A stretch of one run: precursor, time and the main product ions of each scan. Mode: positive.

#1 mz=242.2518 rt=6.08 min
242.2506:100 218.1378:11 204.1214:16 196.1062:4 190.0975:5

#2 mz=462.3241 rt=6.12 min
178.0593:11 177.0571:100 149.0600:6 146.0320:6 145.0293:73 117.0337:9

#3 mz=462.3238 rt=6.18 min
341.3042:13 268.2633:7 178.0590:11 177.0560:100 149.0634:14 146.0312:6 145.0271:74 117.0342:10

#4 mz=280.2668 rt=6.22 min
240.2633:7 239.2671:7 238.2542:100 197.2020:9 110.1064:10 109.1037:11 97.0972:11 96.0867:5 95.0832:43

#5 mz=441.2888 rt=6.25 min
342.3070:16 341.3041:100 340.3286:11 285.2747:5 283.2608:5 237.2193:9 219.2055:5 201.1695:6 155.0111:24 147.1174:5 127.0421:7 123.1184:7 121.0990:5 109.0987:7 98.9828:25 97.0961:6 97.0267:29 95.0844:9

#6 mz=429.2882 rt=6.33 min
127.0399:13 123.1138:5 109.0982:6 109.0255:4 98.0277:7 97.0279:100 95.0872:17

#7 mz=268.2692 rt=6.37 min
227.2568:14 226.2533:100

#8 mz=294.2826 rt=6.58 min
294.2851:5 256.2644:28 253.2742:26 252.2693:100 154.1628:5 128.1397:11 123.1185:7 109.1025:10 100.1102:4 97.1014:10 95.0826:16

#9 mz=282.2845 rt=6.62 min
241.2729:19 240.2690:100

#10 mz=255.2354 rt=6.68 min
241.1087:47 109.0988:100

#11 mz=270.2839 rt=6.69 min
270.2809:100 230.1359:6 226.2509:13 143.0864:5

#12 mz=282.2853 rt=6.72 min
241.2728:18 240.2690:100

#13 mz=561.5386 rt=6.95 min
296.2950:27 292.2629:15 271.2821:5 270.2797:100 254.2833:25

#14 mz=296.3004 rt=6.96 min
255.2866:16 254.2837:100

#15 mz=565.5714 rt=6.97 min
297.2989:7 296.2946:35 271.2812:23 270.2798:100 255.2875:5 254.2830:22

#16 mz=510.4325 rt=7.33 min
510.4301:100 508.4139:10 206.1209:3 194.1187:3 180.0997:1

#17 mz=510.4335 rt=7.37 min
510.4290:100 508.4127:40 206.1190:5 194.1175:3

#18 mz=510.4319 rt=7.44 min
510.4277:100 508.4138:44 311.2563:3 310.2548:12 206.1230:4

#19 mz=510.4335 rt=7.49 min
510.4301:100 508.4152:22 311.2579:3 310.2555:16 206.1192:5 194.1165:4 185.1306:1 173.1306:1 169.0988:1 157.0962:1 124.1111:2 105.0685:1

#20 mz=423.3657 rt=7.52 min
423.3637:22 405.3484:15 395.3683:19 271.2367:15 269.2275:21 245.2169:13 229.1958:16 227.1833:14 215.1804:15 161.1293:15 137.1321:100 135.1178:30 124.0887:13 123.1167:31 121.0998:20 109.1022:24 96.0885:14 95.0847:72

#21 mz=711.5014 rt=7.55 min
601.5150:25 600.5078:57 599.5041:100 597.4863:13 575.4993:17 338.2777:8 337.2731:44 298.3092:19 264.2490:9 263.2354:31 245.2320:8 169.0281:9 121.0996:9 113.0014:8 109.1015:9 105.0708:8 95.0848:14 91.0522:10

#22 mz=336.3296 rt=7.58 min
319.2983:11 302.2911:4 301.2839:5 299.3159:9 298.3106:100 109.0975:13 95.0871:11

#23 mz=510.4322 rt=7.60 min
510.4296:100 508.4134:1 310.2542:1 280.1821:2 279.1785:10 278.1763:14 223.1156:2 222.1135:4 206.1191:4 194.1191:3 169.0669:1 168.0661:2

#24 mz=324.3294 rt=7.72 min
324.3317:12 284.2945:13 283.3150:10 282.3135:100 268.2560:8 242.2396:4 240.2012:5 226.2520:9 116.1061:29 99.0476:7

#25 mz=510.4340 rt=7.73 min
510.4279:100 508.4105:2 507.3773:1 310.2534:1 254.2445:1 220.1453:1 208.1331:1 206.1222:2 194.1177:2 95.0817:1

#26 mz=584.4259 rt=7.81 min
299.2000:57 286.1955:83 271.1727:52 223.1499:52 211.1462:83 209.1336:70 197.1333:68 171.1161:48 160.0909:98 159.1137:56 157.1010:70 145.1001:89 143.0853:49 133.0985:53 131.0858:61 119.0850:100 109.0992:49 105.0699:49

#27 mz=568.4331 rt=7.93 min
476.3633:83 239.1786:34 223.1496:37 211.1475:35 209.1314:61 197.1332:49 183.1159:46 173.1313:39 171.1163:37 159.1161:50 157.1003:66 145.1015:90 143.0845:34 133.1002:51 131.0862:42 119.0859:100 107.0853:34 105.0695:50

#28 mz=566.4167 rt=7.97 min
263.1820:43 223.1455:49 221.1366:41 211.1463:47 209.1323:61 197.1309:61 195.1182:44 173.1309:43 169.1000:53 159.1168:49 157.1019:54 145.1026:61 143.0843:40 133.1011:66 131.0846:43 119.0850:100 107.0842:53 105.0695:48

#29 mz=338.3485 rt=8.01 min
322.3199:25 321.3158:93 304.3076:25 303.3038:100 296.3261:48 247.2416:20 139.1107:24 135.1166:54 125.0968:27 121.1022:75 114.0919:37 111.0836:47 109.1017:40 107.0857:62 100.0751:48 97.0944:45 95.0853:84 93.0703:47

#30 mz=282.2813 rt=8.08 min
280.1871:15 241.2707:15 240.2721:100 95.0817:16

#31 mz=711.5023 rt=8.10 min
601.5139:8 600.5065:19 599.5012:40 516.4769:6 338.2773:4 337.2737:10 280.2608:14 263.2460:13 262.2532:100 250.2522:13 245.2275:4 113.0002:5 95.0842:6 93.0695:5

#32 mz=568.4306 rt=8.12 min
476.3649:59 211.1472:56 209.1322:48 197.1343:42 195.1155:40 185.1310:34 183.1160:30 173.1320:52 171.1160:46 159.1175:30 157.1006:55 147.1156:38 145.1010:70 143.0846:34 133.1004:44 119.0847:100 107.0855:48 105.0694:42

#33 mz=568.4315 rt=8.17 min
477.3659:30 476.3599:100 265.1960:34 237.1646:30 223.1504:36 211.1449:30 209.1336:36 197.1333:56 195.1151:32 183.1159:43 159.1165:38 157.1037:37 145.1007:95 143.0838:39 131.0834:30 121.1006:31 119.0863:74 105.0696:51

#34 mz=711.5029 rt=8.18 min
601.5105:5 600.5043:20 599.5025:42 516.4733:7 337.2737:11 280.2623:12 263.2467:16 262.2534:100 250.2546:11 245.2254:6 109.0999:5 105.0687:4

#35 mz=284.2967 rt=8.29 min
284.2960:100 240.2701:14

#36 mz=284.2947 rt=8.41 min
284.2943:100 282.2881:6 240.2701:15

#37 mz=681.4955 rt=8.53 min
605.3839:11 341.3660:16 340.3604:100 261.1556:11 249.1663:13 200.1500:12 185.0967:13 183.1202:14 169.1030:14 159.1133:14 157.1108:16 156.1043:12 145.1016:26 143.0824:12 133.0961:23 131.0881:27 121.1003:17 119.0892:19

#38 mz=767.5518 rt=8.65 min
767.5480:100 599.5049:4 372.2538:4

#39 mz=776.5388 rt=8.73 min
776.5369:61 673.4262:7 521.3087:6 520.2968:15 519.2935:100 499.3186:6 498.3092:16 497.3143:29 335.2557:11 313.2719:6 243.0886:9 146.1069:10 109.0259:7 95.0812:9

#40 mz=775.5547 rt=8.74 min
520.3003:45 519.2970:100 498.3262:21 497.3159:82

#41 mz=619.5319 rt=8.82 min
617.4324:38 558.0134:63 539.9976:100 477.9818:71 476.0143:38 457.9956:40 455.9886:48 413.9868:33 393.9644:72 351.9631:26 342.3261:26 341.3067:66 335.2540:49 331.9521:67 290.9399:29 269.9292:26 248.9113:25 245.9388:38

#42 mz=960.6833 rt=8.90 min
960.6809:100 867.2307:1 837.9899:1 822.5792:1 681.4454:2 679.4414:1 309.2643:1 308.2648:3 307.2629:3 305.2434:2

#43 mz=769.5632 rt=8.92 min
769.5578:100 261.2177:5

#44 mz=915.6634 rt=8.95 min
635.4019:21 309.2667:19 308.2633:90 307.2585:100 306.2482:53 305.2446:62

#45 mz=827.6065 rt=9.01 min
308.2622:96 307.2538:100 306.2441:75

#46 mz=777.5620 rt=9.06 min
774.5721:6 523.3082:12 522.3004:37 521.3021:100 498.3058:19 497.2943:53 337.2678:13 313.2764:10 307.2559:12 305.2372:8 263.2383:8 257.2480:8 245.2140:6 243.0893:10

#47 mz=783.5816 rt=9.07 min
780.5509:45 779.5451:61 522.3076:62 395.3760:55 315.2174:72 247.1427:39 227.1471:38 223.1167:41 203.1393:43 201.1210:59 185.1483:49 184.0654:38 147.0826:39 119.0899:91 109.0984:100 97.0730:54

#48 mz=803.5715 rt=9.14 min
803.5604:100 527.3376:2 525.3328:35 521.2828:4 520.2842:26 519.2895:44 341.3005:5 336.2581:3 335.2549:5 203.0517:3 185.0426:2 145.0582:3

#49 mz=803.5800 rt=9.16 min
526.3283:25 525.3308:56 521.2842:12 520.2889:36 519.2879:100 497.3006:7 335.2482:11 267.2654:8 243.0938:19 203.0493:7

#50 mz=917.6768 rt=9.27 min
779.3698:24 647.0975:23 638.4275:22 309.2693:42 308.2598:100 307.2584:80

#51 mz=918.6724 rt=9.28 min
918.6649:100 916.8067:2 637.4143:3 308.2651:3 307.2572:3

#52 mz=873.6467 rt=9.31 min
873.6385:100 869.0637:2 308.2655:2 307.2610:3

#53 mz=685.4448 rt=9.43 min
685.4402:100 683.5202:23

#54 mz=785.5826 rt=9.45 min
767.6901:9 692.0489:12 552.3232:13 551.3292:7 495.2664:28 232.1660:11 124.0862:100 123.0979:17 109.0993:14

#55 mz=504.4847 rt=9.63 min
504.4787:100 502.4647:6

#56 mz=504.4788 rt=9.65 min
504.4796:100 502.4576:2 461.4514:4

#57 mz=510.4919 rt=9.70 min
287.2755:5 286.2755:17 282.2852:7 270.2878:6 269.2690:19 268.2656:100 226.2531:56 142.1767:5

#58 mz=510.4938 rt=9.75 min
508.4817:6 286.2779:5 282.2928:5 269.2711:12 268.2662:100 240.2635:7 227.2525:6 226.2522:15 212.2267:5

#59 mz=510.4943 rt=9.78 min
507.4778:5 506.4726:10 286.2737:24 282.2792:6 269.2670:21 268.2653:100 254.2508:5 240.2687:13 227.2526:7 226.2528:63 212.2391:9

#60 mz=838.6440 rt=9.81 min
838.6355:100 835.5869:2 660.5804:2 601.5441:1 600.5049:2 501.3204:2 500.3236:3 283.2651:2 263.2309:1 203.0540:2 125.0815:2 124.0903:2 123.0879:1

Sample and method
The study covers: Solanum lycopersicum, Capsicum annuum, Solanum umbelliferum
Mass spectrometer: micrOTOF-Q II
Preparation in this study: Tissue extracted in 2:2:1 ethyl acetate:methanol:water with bead beating, dried, resuspended in 9:1 methanol:water; Agilent 1290 UHPLC, C18 Kinetex column, Bruker QTOF ESI positive, DDA.
Fruit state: dry
Extract: ethyl acetate:methanol:water 2:2:1
Material: fruit
Dataset: 3D Nightshades MTQ
Repository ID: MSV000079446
